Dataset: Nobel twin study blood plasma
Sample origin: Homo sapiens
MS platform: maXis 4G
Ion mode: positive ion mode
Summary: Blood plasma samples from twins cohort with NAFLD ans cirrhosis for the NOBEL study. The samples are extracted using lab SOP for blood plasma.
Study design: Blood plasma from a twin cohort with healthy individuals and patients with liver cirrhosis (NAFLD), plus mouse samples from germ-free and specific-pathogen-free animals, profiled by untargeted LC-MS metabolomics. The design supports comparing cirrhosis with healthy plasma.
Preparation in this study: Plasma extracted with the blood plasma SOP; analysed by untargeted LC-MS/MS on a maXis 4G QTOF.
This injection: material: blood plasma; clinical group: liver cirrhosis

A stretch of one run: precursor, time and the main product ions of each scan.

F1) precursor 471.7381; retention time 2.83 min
- +++ (50-100%): 86.0971 / 132.1023
- ++ (10-50%): 110.0721 / 245.1832 / 296.1503 / 397.6901
- + (0-10%): 198.0572 / 341.1559 / 397.1888 / 453.1854

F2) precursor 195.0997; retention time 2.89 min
- +++ (50-100%): 195.0982
- + (0-10%): 89.0580 / 121.1141 / 135.0442 / 151.0954 / 170.9675 / 177.0522 / 177.0737 / 177.1265 / 180.0453

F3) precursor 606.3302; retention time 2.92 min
- +++ (50-100%): 245.0694 / 415.1653
- ++ (10-50%): 209.0479 / 227.0599 / 233.0773 / 263.0814 / 416.1689 / 433.1745
- + (0-10%): 246.0797 / 417.1667

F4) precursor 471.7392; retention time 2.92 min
- +++ (50-100%): 415.1647
- ++ (10-50%): 86.0968 / 110.0726 / 132.1045 / 227.0597 / 243.0305 / 263.0801 / 431.1495 / 433.1408 / 437.1504

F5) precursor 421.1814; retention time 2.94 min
- +++ (50-100%): 233.0759
- ++ (10-50%): 211.0950 / 234.0832 / 383.1653 / 401.1744
- + (0-10%): 233.1362 / 235.0947 / 251.0882 / 384.1687 / 419.1592

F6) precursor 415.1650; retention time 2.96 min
- +++ (50-100%): 415.1648
- ++ (10-50%): 209.0505 / 227.0575 / 233.1503 / 245.0714 / 263.0833 / 310.0845
- + (0-10%): 120.0843 / 159.0306 / 171.0296

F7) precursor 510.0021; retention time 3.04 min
- +++ (50-100%): 333.1290
- ++ (10-50%): 106.0512 / 239.0695 / 255.0644 / 329.0739 / 429.0693 / 446.0118 / 448.0256 / 449.2303 / 467.0529

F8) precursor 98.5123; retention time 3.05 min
- +++ (50-100%): 87.0045
- ++ (10-50%): 78.0002 / 88.0236 / 96.0086 / 96.0395

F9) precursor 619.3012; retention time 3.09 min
- +++ (50-100%): 243.0548 / 329.1306 / 475.9928 / 540.0038 / 619.3043
- ++ (10-50%): 225.0462 / 246.9225 / 250.9110 / 311.1142 / 583.2941

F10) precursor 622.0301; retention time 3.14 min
- +++ (50-100%): 622.0307
- ++ (10-50%): 540.0005
- + (0-10%): 285.9604 / 291.9440 / 309.9499 / 331.9554 / 351.9672 / 393.9688 / 477.9868 / 558.0148

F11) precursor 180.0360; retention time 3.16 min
- +++ (50-100%): 180.0354
- ++ (10-50%): 114.9646 / 118.9495 / 121.0642 / 139.0339 / 156.1379 / 157.9756 / 165.0139 / 175.0567
- + (0-10%): 96.9955

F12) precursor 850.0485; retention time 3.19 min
- +++ (50-100%): 808.0028
- ++ (10-50%): 675.9814 / 809.0093 / 850.0455
- + (0-10%): 261.1048 / 337.9472 / 339.9414 / 451.9495 / 563.9756 / 656.0043

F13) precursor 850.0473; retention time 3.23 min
- +++ (50-100%): 807.9979
- ++ (10-50%): 808.9996 / 850.0453
- + (0-10%): 228.9097 / 359.9473 / 543.9657 / 655.9634 / 675.9882 / 807.9130 / 810.0167

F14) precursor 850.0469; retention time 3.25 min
- +++ (50-100%): 807.9969
- ++ (10-50%): 675.9838 / 809.0021 / 850.0500
- + (0-10%): 227.9315 / 232.9197 / 245.9354 / 409.1766 / 543.9509 / 655.9692

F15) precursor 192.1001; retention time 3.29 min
- +++ (50-100%): 192.0996
- ++ (10-50%): 116.1100 / 126.9982 / 132.0069 / 135.0459 / 150.9735
- + (0-10%): 93.0187 / 149.0548 / 153.0225 / 167.0538

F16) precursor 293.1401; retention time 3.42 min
- +++ (50-100%): 286.1303 / 293.1408
- ++ (10-50%): 213.1024 / 225.0994 / 227.1202 / 228.1268 / 263.1296 / 268.1209 / 285.1241 / 287.1463

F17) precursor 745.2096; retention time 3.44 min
- +++ (50-100%): 384.1014 / 385.1078
- ++ (10-50%): 285.1043 / 323.0792 / 344.2021 / 386.0999 / 401.0771 / 485.0312 / 492.9675 / 662.6625

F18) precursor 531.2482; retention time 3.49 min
- +++ (50-100%): 303.1132 / 531.2496
- ++ (10-50%): 209.0495 / 227.0593 / 245.0697 / 263.0816 / 285.1021 / 304.1153 / 321.1225
- + (0-10%): 246.0750

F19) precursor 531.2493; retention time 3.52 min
- +++ (50-100%): 303.1134 / 531.2498
- ++ (10-50%): 209.0485 / 227.0575 / 228.0634 / 245.0680 / 285.1026 / 304.1145 / 321.1242
- + (0-10%): 286.1070

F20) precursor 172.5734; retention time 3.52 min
- +++ (50-100%): 170.0711
- ++ (10-50%): 90.9043 / 95.0845 / 97.0542 / 115.0781 / 127.0800 / 131.0891 / 149.0532 / 149.9392 / 161.0667

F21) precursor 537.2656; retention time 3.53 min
- +++ (50-100%): 291.1190
- ++ (10-50%): 233.0747 / 269.1394 / 285.2892 / 291.1537 / 293.1361 / 341.1469 / 345.1349 / 404.0880 / 498.4875

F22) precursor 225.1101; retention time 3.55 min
- +++ (50-100%): 225.1113
- + (0-10%): 105.9370 / 134.9326 / 140.9838 / 167.0333 / 167.1047 / 198.9969 / 204.1017 / 209.0397 / 221.0551

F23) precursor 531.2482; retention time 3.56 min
- +++ (50-100%): 227.0604 / 245.0695 / 303.1106 / 531.2479
- ++ (10-50%): 191.0387 / 209.0492 / 263.0801 / 285.1008 / 321.1218
- + (0-10%): 210.0517

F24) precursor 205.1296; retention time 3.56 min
- +++ (50-100%): 205.1326
- ++ (10-50%): 97.0111 / 127.0354 / 140.1108 / 159.1181 / 160.1181 / 163.0728 / 163.1134 / 187.1298
- + (0-10%): 165.0347

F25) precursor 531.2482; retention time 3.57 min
- +++ (50-100%): 227.0608 / 245.0691 / 531.2496
- ++ (10-50%): 209.0479 / 263.0822 / 285.1004 / 303.1115
- + (0-10%): 191.0425 / 304.1143 / 321.1211

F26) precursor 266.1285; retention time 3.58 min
- +++ (50-100%): 229.1453
- ++ (10-50%): 83.0862 / 125.0964 / 171.0978 / 189.1143 / 227.0599 / 230.1439 / 237.1055 / 245.0680 / 263.0828

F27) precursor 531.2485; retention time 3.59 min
- +++ (50-100%): 303.1105 / 531.2490
- ++ (10-50%): 144.8938 / 209.0501 / 227.0623 / 245.0725 / 263.0774 / 513.2324
- + (0-10%): 498.4978 / 520.5200

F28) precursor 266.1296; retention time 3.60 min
- +++ (50-100%): 97.0985 / 175.1912 / 190.1137 / 195.0269 / 206.0129 / 215.0220 / 227.0577 / 230.1514 / 234.0182 / 248.1506

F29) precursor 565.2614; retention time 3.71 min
- +++ (50-100%): 565.2653
- ++ (10-50%): 209.0951 / 245.1244 / 249.0488 / 250.0449 / 297.1723 / 315.0103 / 357.0659 / 389.2265 / 405.2224

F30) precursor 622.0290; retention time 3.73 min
- +++ (50-100%): 622.0287
- ++ (10-50%): 540.0106
- + (0-10%): 186.9640 / 246.9191 / 247.9314 / 267.9358 / 274.9321 / 285.0644 / 290.9260 / 558.0103

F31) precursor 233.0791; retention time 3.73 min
- +++ (50-100%): 233.0810
- ++ (10-50%): 76.9845 / 86.9516 / 115.0768 / 145.0174 / 152.9405 / 165.0117 / 177.0441 / 211.0982 / 215.1199

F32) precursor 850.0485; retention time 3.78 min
- +++ (50-100%): 808.0010
- ++ (10-50%): 675.9786 / 807.9366 / 809.0146 / 850.0478
- + (0-10%): 228.9082 / 245.9322 / 368.4099 / 598.2882 / 809.9919

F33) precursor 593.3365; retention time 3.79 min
- +++ (50-100%): 343.1642 / 344.1732 / 593.3298
- ++ (10-50%): 212.1268 / 285.1570 / 345.1738 / 374.8375 / 401.9992 / 469.2982 / 591.3171

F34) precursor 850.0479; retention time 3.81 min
- +++ (50-100%): 808.0042
- ++ (10-50%): 675.9775 / 809.0073 / 810.0200 / 850.0447
- + (0-10%): 245.9413 / 248.9160 / 299.9254 / 319.9355 / 340.9156

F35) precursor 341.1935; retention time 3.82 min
- +++ (50-100%): 341.1915
- ++ (10-50%): 161.0208 / 180.0507 / 184.0584 / 210.1104 / 254.9494 / 313.2072 / 316.0313 / 327.1797 / 339.2166

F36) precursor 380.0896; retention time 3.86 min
- +++ (50-100%): 276.0428 / 277.0478 / 304.0747
- ++ (10-50%): 135.0053 / 203.0251 / 212.0726 / 245.0356 / 248.0483 / 262.0630 / 281.1274

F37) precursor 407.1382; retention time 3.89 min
- +++ (50-100%): 286.0287 / 407.1323
- ++ (10-50%): 230.0365 / 258.0315 / 260.0297 / 288.0260 / 318.0565 / 319.0557 / 320.0595 / 364.0880

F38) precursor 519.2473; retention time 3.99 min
- +++ (50-100%): 283.1517
- ++ (10-50%): 259.0834 / 284.1540
- + (0-10%): 260.0796 / 285.1611 / 498.4976 / 507.5029 / 516.5023

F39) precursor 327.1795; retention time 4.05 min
- +++ (50-100%): 327.1801
- ++ (10-50%): 311.0746
- + (0-10%): 126.1030 / 241.0919 / 256.0988 / 267.1256 / 277.0966 / 296.0457 / 325.1273 / 325.1764

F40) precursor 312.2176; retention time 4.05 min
- +++ (50-100%): 85.0287 / 312.2202
- ++ (10-50%): 109.1004 / 123.1157 / 191.0801 / 192.9187 / 251.0953 / 256.0356 / 273.0005 / 292.1068

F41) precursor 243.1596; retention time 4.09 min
- +++ (50-100%): 243.1633
- ++ (10-50%): 121.0984 / 148.9829 / 156.1456 / 203.1288 / 225.2224
- + (0-10%): 139.1114 / 178.1099 / 207.1418 / 219.0479

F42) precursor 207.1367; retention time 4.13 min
- +++ (50-100%): 207.1356
- ++ (10-50%): 111.0812 / 125.9820 / 164.1154 / 165.0976 / 166.9793 / 172.0838 / 187.0863
- + (0-10%): 161.0825 / 191.0733

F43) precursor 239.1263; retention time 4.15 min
- +++ (50-100%): 239.1273
- ++ (10-50%): 179.1068
- + (0-10%): 113.9590 / 118.9212 / 139.1147 / 194.0968 / 194.1205 / 204.1462 / 211.0317 / 218.9754

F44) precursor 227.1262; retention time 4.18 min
- +++ (50-100%): 227.1254
- ++ (10-50%): 154.0570
- + (0-10%): 97.9896 / 166.9872 / 169.1211 / 185.0945 / 186.9435 / 200.0938 / 206.0852 / 209.0835

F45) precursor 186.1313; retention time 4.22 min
- +++ (50-100%): 123.1192 / 163.1170 / 181.1310
- ++ (10-50%): 82.8881 / 84.9594 / 124.9905 / 127.0763 / 129.0562 / 161.0638 / 186.1296

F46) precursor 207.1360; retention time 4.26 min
- +++ (50-100%): 207.1369
- ++ (10-50%): 84.9582 / 104.9938 / 106.0628 / 109.0995 / 125.9902 / 164.0565 / 165.0923 / 179.1236 / 200.9857

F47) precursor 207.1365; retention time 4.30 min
- +++ (50-100%): 207.1376
- ++ (10-50%): 125.0041
- + (0-10%): 77.0442 / 137.0943 / 149.0542 / 160.9982 / 162.0073 / 163.1238 / 165.0551 / 198.0626

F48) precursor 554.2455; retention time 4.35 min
- +++ (50-100%): 554.2481
- ++ (10-50%): 128.0625 / 172.9462 / 262.1032 / 500.2166 / 507.4915 / 507.9988 / 518.2227 / 536.2365 / 537.2503

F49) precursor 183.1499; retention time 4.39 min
- +++ (50-100%): 156.1374 / 183.1537
- ++ (10-50%): 97.9685 / 139.0697 / 141.9649 / 153.9695 / 157.1517 / 159.9716 / 161.0058 / 177.9787

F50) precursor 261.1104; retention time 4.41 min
- +++ (50-100%): 261.1128
- ++ (10-50%): 158.9810 / 161.0344 / 215.1462 / 232.2538
- + (0-10%): 85.0257 / 97.1007 / 141.0922 / 179.0920 / 184.9339

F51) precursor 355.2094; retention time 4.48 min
- +++ (50-100%): 319.1528 / 355.2128
- ++ (10-50%): 111.0444 / 124.0833 / 146.9958 / 181.2011 / 202.9237 / 226.9634 / 253.1434 / 331.1381

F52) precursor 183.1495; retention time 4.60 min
- +++ (50-100%): 156.1401 / 183.1479
- ++ (10-50%): 84.9585 / 97.9689 / 108.0400 / 120.9577 / 131.9692 / 141.9496 / 156.1041 / 159.9651

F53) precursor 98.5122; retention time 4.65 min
- +++ (50-100%): 87.0049
- ++ (10-50%): 78.0116 / 96.0113 / 96.0319
- + (0-10%): 93.0285

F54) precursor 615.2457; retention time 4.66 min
- +++ (50-100%): 180.1028
- ++ (10-50%): 166.0889 / 225.1013 / 268.8980 / 297.0942 / 305.1866 / 436.2147 / 582.2548 / 615.2500
- + (0-10%): 204.8407

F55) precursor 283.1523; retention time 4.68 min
- +++ (50-100%): 283.1531
- ++ (10-50%): 92.8774 / 175.1866 / 199.0288 / 221.0111 / 224.0648
- + (0-10%): 195.1170 / 219.1763 / 246.9169 / 247.1046

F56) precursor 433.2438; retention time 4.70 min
- +++ (50-100%): 229.1445 / 397.2274
- ++ (10-50%): 123.0793 / 137.0553 / 151.0779 / 187.0936 / 202.1069 / 227.1280 / 415.2291 / 431.2631

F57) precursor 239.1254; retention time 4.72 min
- +++ (50-100%): 239.1265
- ++ (10-50%): 83.0519 / 181.0875 / 193.1260 / 217.0973 / 223.1339
- + (0-10%): 152.9233 / 181.0701 / 182.0877 / 227.0586

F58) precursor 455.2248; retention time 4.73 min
- +++ (50-100%): 455.2239
- ++ (10-50%): 227.0901
- + (0-10%): 209.0777 / 229.1482 / 250.1501 / 324.2353 / 347.0886 / 381.1663 / 387.0361 / 437.2200

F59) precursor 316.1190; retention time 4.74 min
- +++ (50-100%): 201.0553
- ++ (10-50%): 143.0497 / 171.0431
- + (0-10%): 85.0290 / 115.0519 / 159.0457 / 173.0582 / 202.0578 / 212.1016 / 316.1223

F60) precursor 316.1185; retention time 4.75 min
- +++ (50-100%): 201.0564
- ++ (10-50%): 115.0566 / 143.0484 / 171.0477
- + (0-10%): 173.0602 / 174.9194 / 202.0596 / 236.1309 / 253.9630 / 316.1226

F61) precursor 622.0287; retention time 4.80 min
- +++ (50-100%): 622.0304
- ++ (10-50%): 540.0110
- + (0-10%): 228.9105 / 245.9364 / 246.9230 / 269.9357 / 289.9442 / 351.9628 / 393.9738 / 558.0186

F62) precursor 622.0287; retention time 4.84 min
- +++ (50-100%): 622.0294
- ++ (10-50%): 540.0049
- + (0-10%): 228.9077 / 229.9272 / 245.9363 / 309.9549 / 329.9601 / 332.9431 / 351.9630 / 477.9835

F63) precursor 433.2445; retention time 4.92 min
- +++ (50-100%): 257.1794
- ++ (10-50%): 125.0979 / 153.0922 / 171.1016 / 258.1837 / 397.2107 / 398.2361 / 415.2668
- + (0-10%): 143.1122 / 257.0989

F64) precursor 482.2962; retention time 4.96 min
- +++ (50-100%): 464.2788
- ++ (10-50%): 122.1122 / 126.0204 / 137.0976 / 208.0623 / 302.1403 / 339.2723 / 465.2867 / 466.2868 / 480.1960

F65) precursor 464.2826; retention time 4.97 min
- +++ (50-100%): 464.2809
- ++ (10-50%): 126.0226 / 173.1353 / 187.1519 / 201.1619 / 208.0621 / 227.1805
- + (0-10%): 147.1181 / 262.1153 / 397.1324

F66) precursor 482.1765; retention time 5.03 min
- +++ (50-100%): 482.1760
- ++ (10-50%): 189.0801 / 258.1412 / 270.1441 / 272.1570
- + (0-10%): 201.0829 / 255.1751 / 256.1316 / 300.1524 / 479.1979

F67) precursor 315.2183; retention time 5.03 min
- +++ (50-100%): 315.2160
- ++ (10-50%): 81.0673 / 85.0294 / 125.0975 / 134.1534 / 189.1143 / 195.1348 / 229.1451
- + (0-10%): 257.1774 / 313.1659

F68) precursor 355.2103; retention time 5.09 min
- +++ (50-100%): 355.2128
- ++ (10-50%): 106.9177 / 139.0090 / 158.1044 / 169.1056 / 190.9854 / 193.1233 / 234.2825 / 245.0692
- + (0-10%): 107.0878

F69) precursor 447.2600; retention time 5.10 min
- +++ (50-100%): 257.1751 / 411.2382
- ++ (10-50%): 137.0598 / 155.0691 / 171.1035 / 173.0827 / 241.1482 / 258.1823 / 412.2411 / 429.2455

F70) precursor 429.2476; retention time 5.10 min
- +++ (50-100%): 257.1707 / 411.2339
- ++ (10-50%): 95.0487 / 173.0804 / 189.1146 / 221.1160 / 287.2000 / 333.0669 / 412.2380 / 415.2267

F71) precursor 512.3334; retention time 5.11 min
- +++ (50-100%): 184.0728 / 512.3309
- ++ (10-50%): 416.3177
- + (0-10%): 76.0388 / 125.0024 / 257.2285 / 304.8339 / 323.2686 / 509.1972 / 510.2950

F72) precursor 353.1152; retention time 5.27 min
- +++ (50-100%): 251.0742
- ++ (10-50%): 168.0002 / 177.0034 / 186.0097 / 195.0138 / 204.0208 / 223.0421 / 232.0468 / 312.9881 / 353.1202

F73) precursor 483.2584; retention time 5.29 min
- +++ (50-100%): 483.2567
- ++ (10-50%): 481.2431
- + (0-10%): 147.0653 / 225.0417 / 245.0816 / 253.1391 / 411.1032 / 413.0091 / 443.1340 / 449.1336

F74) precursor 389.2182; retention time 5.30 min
- +++ (50-100%): 257.1759
- ++ (10-50%): 189.1124 / 258.1806
- + (0-10%): 115.0416 / 125.0970 / 149.0246 / 171.1029 / 201.1109 / 275.1927 / 387.2554

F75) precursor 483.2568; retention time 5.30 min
- +++ (50-100%): 483.2569
- ++ (10-50%): 481.2492
- + (0-10%): 95.0878 / 159.1153 / 213.8470 / 237.0714 / 261.0473 / 271.1692 / 301.2031 / 416.9828

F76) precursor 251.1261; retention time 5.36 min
- +++ (50-100%): 251.1248
- ++ (10-50%): 241.1158 / 241.1788 / 243.0578
- + (0-10%): 157.9807 / 184.0734 / 209.0536 / 225.0443 / 227.0590 / 238.9674

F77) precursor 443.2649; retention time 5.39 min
- +++ (50-100%): 425.2579 / 443.2634
- ++ (10-50%): 123.0834 / 184.0744 / 187.0919 / 212.1669 / 245.0754 / 255.1565 / 295.1484 / 441.2120

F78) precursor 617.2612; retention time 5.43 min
- +++ (50-100%): 540.0032 / 581.2329 / 599.2481 / 600.2479 / 617.2576
- ++ (10-50%): 477.9906 / 558.0239 / 574.2124 / 582.2538 / 592.2329

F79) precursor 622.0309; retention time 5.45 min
- +++ (50-100%): 622.0273
- ++ (10-50%): 540.0118
- + (0-10%): 165.9404 / 227.9269 / 232.9287 / 245.9374 / 290.9251 / 393.9817 / 475.9953 / 477.9954

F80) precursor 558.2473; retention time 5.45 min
- +++ (50-100%): 142.9386 / 184.0723 / 357.2816 / 438.3028 / 558.2529
- ++ (10-50%): 188.0993 / 210.8902 / 375.2989 / 398.1366 / 540.3345

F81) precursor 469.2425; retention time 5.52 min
- +++ (50-100%): 469.2408
- ++ (10-50%): 245.0826
- + (0-10%): 241.1078 / 269.1393 / 292.8578 / 309.1626 / 323.1922 / 369.9561 / 414.3072 / 466.2935

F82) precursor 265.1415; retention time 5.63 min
- +++ (50-100%): 265.1416
- ++ (10-50%): 149.0231 / 182.9617 / 255.1667
- + (0-10%): 113.0970 / 163.9000 / 178.1300 / 223.1681 / 231.0610 / 243.1013

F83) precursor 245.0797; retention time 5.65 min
- +++ (50-100%): 245.0798
- ++ (10-50%): 86.0596
- + (0-10%): 95.0855 / 132.0659 / 149.0113 / 163.0262 / 174.1051 / 175.0957 / 193.0050 / 230.0481

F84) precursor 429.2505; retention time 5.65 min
- +++ (50-100%): 429.2511
- ++ (10-50%): 171.1044 / 189.1646 / 221.1524
- + (0-10%): 83.0874 / 123.1138 / 189.1077 / 206.1972 / 229.1348 / 257.1784

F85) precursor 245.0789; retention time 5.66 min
- +++ (50-100%): 245.0804
- ++ (10-50%): 124.0845
- + (0-10%): 111.0778 / 125.0920 / 130.9993 / 143.9971 / 158.1004 / 165.1083 / 183.0753 / 239.9211

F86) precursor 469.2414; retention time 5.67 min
- +++ (50-100%): 469.2425
- + (0-10%): 175.1078 / 245.0796 / 255.1397 / 281.8808 / 298.1285 / 403.2760 / 414.2977 / 452.7228 / 467.2597

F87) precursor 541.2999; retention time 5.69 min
- +++ (50-100%): 541.2991
- ++ (10-50%): 498.4944 / 507.5021 / 539.1123 / 539.2830
- + (0-10%): 180.1050 / 227.0930 / 414.3072 / 498.9900 / 508.0128

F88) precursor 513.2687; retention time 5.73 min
- +++ (50-100%): 513.2677
- ++ (10-50%): 405.0432
- + (0-10%): 211.1494 / 245.0790 / 291.1282 / 328.1006 / 373.1465 / 380.0670 / 383.2442 / 468.1984

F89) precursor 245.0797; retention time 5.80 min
- +++ (50-100%): 245.0822
- ++ (10-50%): 209.1603
- + (0-10%): 156.0796 / 175.0958 / 187.0286 / 205.1058 / 221.0111 / 223.0246 / 228.2175 / 233.0948

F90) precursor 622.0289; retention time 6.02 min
- +++ (50-100%): 622.0297
- ++ (10-50%): 245.9370
- + (0-10%): 246.9237 / 292.9237 / 331.9583 / 413.9783 / 455.9808 / 475.9951 / 477.9930 / 540.0221

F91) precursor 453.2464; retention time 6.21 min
- +++ (50-100%): 453.2458
- + (0-10%): 214.1620 / 239.1743 / 256.8956 / 268.2415 / 279.0192 / 293.1324 / 301.1470 / 311.1001 / 320.0888

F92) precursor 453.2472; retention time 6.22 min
- +++ (50-100%): 453.2474
- + (0-10%): 125.0990 / 235.0366 / 257.1755 / 345.1717 / 355.2656 / 409.0248 / 411.1698 / 451.0591 / 451.3227

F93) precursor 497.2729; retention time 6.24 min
- +++ (50-100%): 497.2729
- ++ (10-50%): 269.1349 / 437.1954
- + (0-10%): 125.0945 / 229.1440 / 251.1250 / 270.1425 / 309.1690 / 438.1960 / 495.2570

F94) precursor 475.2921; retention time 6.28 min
- +++ (50-100%): 229.1438 / 457.2809
- ++ (10-50%): 125.0963 / 189.1124 / 211.1354 / 230.1476 / 271.1932 / 287.1876 / 458.2849
- + (0-10%): 171.1011

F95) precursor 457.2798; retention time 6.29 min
- +++ (50-100%): 457.2829
- ++ (10-50%): 125.0947 / 171.1032 / 211.1321 / 229.1475 / 230.1492 / 399.2469 / 455.2701 / 455.3153
- + (0-10%): 263.0995

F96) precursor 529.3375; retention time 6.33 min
- +++ (50-100%): 257.1771 / 343.2454 / 529.3416
- ++ (10-50%): 125.0965 / 151.0753 / 171.1031 / 344.2535 / 425.2527 / 511.3240 / 519.5175

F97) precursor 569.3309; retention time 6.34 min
- +++ (50-100%): 569.3306
- ++ (10-50%): 567.3167
- + (0-10%): 184.0767 / 194.9591 / 202.1718 / 330.2444 / 513.3393 / 537.8422 / 548.4898 / 567.2396

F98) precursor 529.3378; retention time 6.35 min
- +++ (50-100%): 343.2456
- ++ (10-50%): 125.0975 / 153.9996 / 169.0889 / 257.1771 / 459.2373 / 507.4925 / 511.3329 / 512.3333 / 529.3416

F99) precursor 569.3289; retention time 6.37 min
- +++ (50-100%): 569.3289
- ++ (10-50%): 567.3133
- + (0-10%): 178.0557 / 193.0372 / 235.0691 / 275.0331 / 410.8310 / 470.0747 / 531.2568 / 566.3906

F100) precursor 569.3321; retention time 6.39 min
- +++ (50-100%): 567.3154 / 569.3331
- + (0-10%): 222.9216 / 307.0869 / 317.1825 / 327.9647 / 383.2178 / 449.2492 / 557.2130 / 567.3868

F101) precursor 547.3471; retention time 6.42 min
- +++ (50-100%): 255.1600 / 273.1685 / 511.3324 / 529.3403
- ++ (10-50%): 123.0802 / 187.0965 / 257.1753 / 343.2476 / 425.2576 / 443.2666

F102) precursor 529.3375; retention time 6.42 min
- +++ (50-100%): 255.1562 / 273.1709 / 425.2549 / 443.2634 / 511.3272
- ++ (10-50%): 141.0930 / 151.0752 / 169.0876 / 187.0943 / 343.2602

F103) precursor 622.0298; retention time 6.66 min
- +++ (50-100%): 622.0320
- ++ (10-50%): 540.0021
- + (0-10%): 245.9373 / 267.9398 / 269.9344 / 289.9463 / 393.9711 / 476.0008 / 477.9882 / 558.0261

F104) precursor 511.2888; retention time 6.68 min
- +++ (50-100%): 511.2884
- ++ (10-50%): 184.0741
- + (0-10%): 124.9997 / 185.0747 / 217.0320 / 221.1592 / 229.1410 / 383.2434 / 457.2131 / 509.3399

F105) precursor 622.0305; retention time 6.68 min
- +++ (50-100%): 622.0288
- ++ (10-50%): 540.0059
- + (0-10%): 184.0724 / 212.9189 / 241.9426 / 269.9406 / 311.9546 / 393.9747 / 456.0012 / 477.9873

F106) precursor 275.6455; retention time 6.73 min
- +++ (50-100%): 163.0984 / 208.0194 / 256.0055
- ++ (10-50%): 95.0850 / 129.0362 / 139.1282 / 140.0052 / 185.0787 / 239.0483 / 255.0740

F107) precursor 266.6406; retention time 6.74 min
- +++ (50-100%): 131.0025 / 184.0726 / 240.1018
- ++ (10-50%): 109.0971 / 133.0689 / 137.0797 / 149.0951 / 154.9412 / 162.9514 / 200.1467

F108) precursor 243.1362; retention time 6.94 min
- +++ (50-100%): 243.1350
- ++ (10-50%): 161.0975 / 192.0917 / 208.1413 / 219.8011
- + (0-10%): 121.0987 / 151.1498 / 163.1162 / 187.1731 / 215.0616

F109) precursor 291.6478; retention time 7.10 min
- +++ (50-100%): 104.1065 / 151.0094 / 162.9493 / 168.0143 / 181.0264 / 198.9711 / 240.0994 / 247.2441 / 257.0829 / 283.1323

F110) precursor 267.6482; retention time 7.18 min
- +++ (50-100%): 184.0741 / 240.1013
- ++ (10-50%): 83.0872 / 98.9841 / 118.9227 / 137.0711 / 154.9445 / 185.0802 / 249.1361 / 249.2204

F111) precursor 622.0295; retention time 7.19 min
- +++ (50-100%): 622.0307
- ++ (10-50%): 540.0047
- + (0-10%): 243.9412 / 248.9186 / 248.9746 / 269.9381 / 311.9457 / 331.9459 / 393.9708 / 413.9749

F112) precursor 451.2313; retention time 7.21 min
- +++ (50-100%): 451.2326
- ++ (10-50%): 313.2737
- + (0-10%): 184.0759 / 216.0695 / 282.2737 / 320.2197 / 325.1732 / 401.1639 / 437.2821 / 449.2386

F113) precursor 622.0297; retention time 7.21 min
- +++ (50-100%): 622.0303
- ++ (10-50%): 540.0119
- + (0-10%): 184.0727 / 228.9107 / 254.9249 / 267.9404 / 269.9390 / 288.9435 / 393.9745 / 477.9890

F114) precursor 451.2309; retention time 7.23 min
- +++ (50-100%): 313.2758 / 451.2322
- ++ (10-50%): 282.2806 / 436.2863
- + (0-10%): 127.9909 / 216.0597 / 283.2859 / 314.2757 / 393.2404 / 437.2902

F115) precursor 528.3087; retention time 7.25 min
- +++ (50-100%): 181.0530 / 257.1696 / 388.2966 / 467.2115 / 489.2669 / 492.2451
- ++ (10-50%): 135.0771 / 205.1105 / 313.2749 / 518.3404

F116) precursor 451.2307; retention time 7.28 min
- +++ (50-100%): 451.2304
- ++ (10-50%): 313.2755
- + (0-10%): 184.0710 / 231.1086 / 259.1772 / 268.1505 / 314.2832 / 388.7475 / 448.3380 / 449.2168

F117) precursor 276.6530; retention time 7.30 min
- +++ (50-100%): 86.0983 / 136.9283 / 184.0689 / 256.0021 / 267.7783
- ++ (10-50%): 104.1052 / 130.9991 / 191.0906 / 240.0295 / 268.1437

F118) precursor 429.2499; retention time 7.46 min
- +++ (50-100%): 429.2486
- ++ (10-50%): 171.1055 / 229.1411 / 257.1773
- + (0-10%): 115.0411 / 125.0988 / 126.1016 / 189.1099 / 315.2180 / 352.1472
